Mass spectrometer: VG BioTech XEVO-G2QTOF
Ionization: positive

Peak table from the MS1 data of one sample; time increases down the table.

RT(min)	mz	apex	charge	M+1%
9.79	91.507	3.9e2	-	-
9.79	182.982	3.7e2	-	-
9.79	143.960	4.1e2	-	-
9.79	91.499	3.7e2	-	-
9.79	223.989	5.0e2	-	-
9.80	223.990	4.8e2	-	-
9.80	91.505	8.1e2	-	-
9.81	143.958	4.4e2	-	-
9.81	102.129	5.6e2	-	-
9.81	284.915	4.8e2	-	-
9.82	89.507	6.1e2	-	-
9.82	114.015	4.3e2	-	-
9.83	99.512	7.0e2	-	-
9.83	186.956	6.1e2	-	-
9.84	223.987	5.5e2	-	-
9.84	284.911	6.1e2	1	33
9.84	156.991	4.8e2	-	-
9.86	243.881	3.4e2	-	-
9.87	182.986	5.1e2	-	-
9.87	90.496	4.7e2	-	-
9.89	131.533	7.1e2	-	-
9.89	89.506	5.8e2	-	-
9.89	109.523	3.5e2	-	-
9.89	186.961	4.2e2	-	-
9.89	91.504	7.9e2	-	-
9.90	174.958	3.8e2	-	-
9.90	223.991	6.6e2	-	-
9.90	99.513	4.2e2	-	-
9.91	114.017	3.6e2	-	-
9.91	256.917	4.1e2	-	-
9.91	140.992	3.9e2	-	-
9.91	142.990	3.4e2	-	-
9.92	109.522	3.4e2	-	-
9.92	186.957	6.3e2	-	-
9.92	89.508	5.4e2	-	-
9.93	182.962	5.2e2	-	-
9.93	241.884	3.6e2	-	-
9.94	141.957	3.9e2	-	-
9.94	241.887	3.3e2	-	-
9.95	90.501	6.5e2	-	-
9.95	91.501	4.0e2	-	-
9.95	243.884	3.9e2	-	-
9.95	137.965	4.2e2	-	-
9.96	223.990	6.0e2	-	-
9.96	160.984	3.6e2	-	-
9.97	182.985	3.6e2	-	-
9.97	284.913	6.7e2	-	-
9.97	140.996	7.2e2	-	-
9.97	142.992	3.8e2	-	-
9.98	141.959	5.2e2	-	-
9.98	91.501	5.3e2	-	-
9.99	284.916	3.9e2	-	-
9.99	137.966	3.8e2	-	-
10.00	575.503	4.0e2	-	-
10.01	141.960	5.4e2	-	-
10.01	182.987	3.8e2	-	-
10.01	90.492	3.4e2	-	-
10.01	575.507	3.6e2	-	-
10.01	89.507	5.4e2	-	-
10.02	131.532	4.1e2	-	-
10.02	575.501	4.1e2	-	-
10.02	90.499	4.0e2	-	-
10.03	99.513	6.9e2	-	-
10.03	144.985	3.6e2	-	-
10.03	286.909	4.2e2	-	-
10.03	195.995	4.0e2	-	-
10.03	243.887	4.0e2	-	-
10.03	284.910	8.0e2	-	-
10.03	143.961	4.2e2	-	-
10.04	256.917	3.7e2	-	-
10.05	195.995	3.4e2	-	-
10.06	154.992	3.8e2	-	-
10.06	575.506	4.4e2	-	-
10.07	284.915	6.5e2	-	-
10.07	140.997	8.1e2	-	-
10.07	114.018	3.7e2	-	-
10.07	154.992	3.5e2	-	-
10.08	142.991	3.9e2	-	-
10.08	149.990	3.4e2	-	-
10.08	186.957	6.1e2	-	-
10.08	256.916	4.8e2	-	-
10.08	284.912	7.2e2	-	-
10.08	182.964	6.1e2	-	-
10.08	182.986	5.3e2	-	-
10.10	141.959	4.5e2	-	-
10.11	114.017	4.0e2	-	-
10.11	160.983	3.9e2	-	-
10.11	171.153	3.6e2	-	-
10.11	297.150	4.2e2	-	-
10.11	90.497	4.1e2	-	-
10.11	497.328	3.6e2	-	-
10.12	137.964	3.4e2	-	-
10.12	286.909	3.7e2	-	-
10.12	178.992	3.6e2	-	-
10.12	165.985	3.5e2	-	-
10.12	143.958	4.3e2	-	-
10.12	297.145	4.7e2	-	-
10.13	575.504	3.7e2	-	-
10.13	613.409	4.1e2	1	20
10.14	277.181	6.6e2	-	-
10.14	144.980	3.8e2	-	-
10.14	131.534	5.3e2	-	-
10.15	497.351	4.6e2	-	-
10.15	171.150	3.8e2	-	-
10.16	141.960	3.9e2	-	-
10.16	171.152	3.5e2	-	-
10.16	284.913	6.2e2	-	-
10.16	286.909	3.4e2	-	-
10.16	399.247	4.2e2	-	-
10.16	102.129	5.9e2	-	-
10.17	114.018	4.4e2	-	-
10.17	143.959	3.7e2	-	-
10.17	223.982	3.9e2	-	-
10.17	575.503	3.6e2	-	-
10.18	243.885	3.6e2	-	-
10.18	185.989	3.5e2	-	-
10.18	153.959	3.4e2	-	-
10.18	201.980	3.4e2	-	-
10.19	110.523	3.4e2	-	-
10.19	144.985	3.5e2	-	-
10.19	195.995	3.7e2	-	-
10.20	286.907	4.3e2	-	-
10.20	174.960	3.4e2	-	-
10.20	171.148	4.3e2	-	-
10.21	143.960	5.6e2	-	-
10.21	156.991	4.8e2	-	-
10.21	101.061	4.5e2	-	-
10.22	284.913	6.8e2	-	-
10.22	131.534	4.2e2	-	-
10.23	140.997	7.9e2	-	-
10.23	195.996	4.7e2	-	-
10.23	657.222	4.2e2	-	-
10.23	300.075	4.2e2	-	-
10.24	144.985	3.7e2	-	-
10.24	178.991	4.3e2	-	-
10.24	109.524	3.6e2	-	-
10.25	116.072	7.0e2	-	-
10.25	89.507	5.4e2	-	-
10.25	99.514	4.2e2	-	-
10.25	657.220	3.6e2	-	-
10.26	186.960	3.8e2	-	-
10.26	110.523	3.6e2	-	-
10.27	140.994	4.9e2	-	-
10.27	143.960	4.5e2	-	-
10.27	171.149	3.7e2	-	-
10.27	243.886	3.4e2	-	-
10.27	195.991	4.8e2	-	-
10.28	141.961	3.9e2	-	-
10.28	201.977	3.4e2	-	-
10.28	156.993	4.2e2	-	-
10.28	137.967	3.8e2	-	-
10.29	182.986	5.3e2	-	-
10.29	195.999	3.4e2	-	-
10.29	91.500	6.4e2	-	-
10.29	143.957	3.9e2	-	-
10.30	114.018	4.5e2	-	-
10.30	575.505	4.8e2	-	-
10.31	284.913	7.4e2	-	-
10.32	176.955	3.5e2	-	-
10.32	142.993	4.9e2	-	-
10.32	160.983	3.4e2	-	-
10.33	256.917	3.3e2	-	-
10.34	102.129	6.3e2	-	-
10.34	284.921	4.8e2	-	-
10.34	156.993	4.4e2	-	-
10.35	284.912	7.7e2	-	-
10.35	91.502	6.5e2	-	-
10.35	186.958	5.4e2	-	-
10.35	171.149	3.8e2	-	-
10.36	279.160	5.5e2	-	-
10.36	89.508	6.3e2	-	-
10.36	276.055	4.0e2	-	-
10.36	174.958	4.0e2	-	-
10.36	182.963	5.9e2	-	-
10.36	195.988	3.4e2	-	-
10.37	143.960	4.2e2	-	-
10.37	182.985	5.2e2	-	-
10.38	141.982	6.7e2	-	-
10.38	109.523	4.7e2	-	-
10.38	144.984	4.4e2	-	-
10.38	301.139	4.8e2	-	-
10.38	142.993	3.5e2	-	-
10.39	243.884	4.2e2	-	-
10.41	89.507	7.2e2	-	-
10.41	116.072	6.4e2	-	-
10.41	301.145	6.1e2	-	-
10.41	205.085	3.9e2	-	-
10.41	150.025	3.4e2	-	-
10.42	205.089	3.8e2	-	-
10.42	276.052	4.2e2	-	-
10.42	195.996	4.1e2	-	-
10.42	171.149	3.4e2	-	-
10.43	90.498	3.4e2	-	-
10.43	156.991	6.4e2	-	-
10.43	174.955	3.9e2	-	-
10.45	286.910	4.2e2	-	-
10.45	256.918	3.5e2	-	-
10.45	195.993	4.1e2	-	-
10.45	99.513	4.8e2	-	-
10.46	174.955	3.4e2	-	-
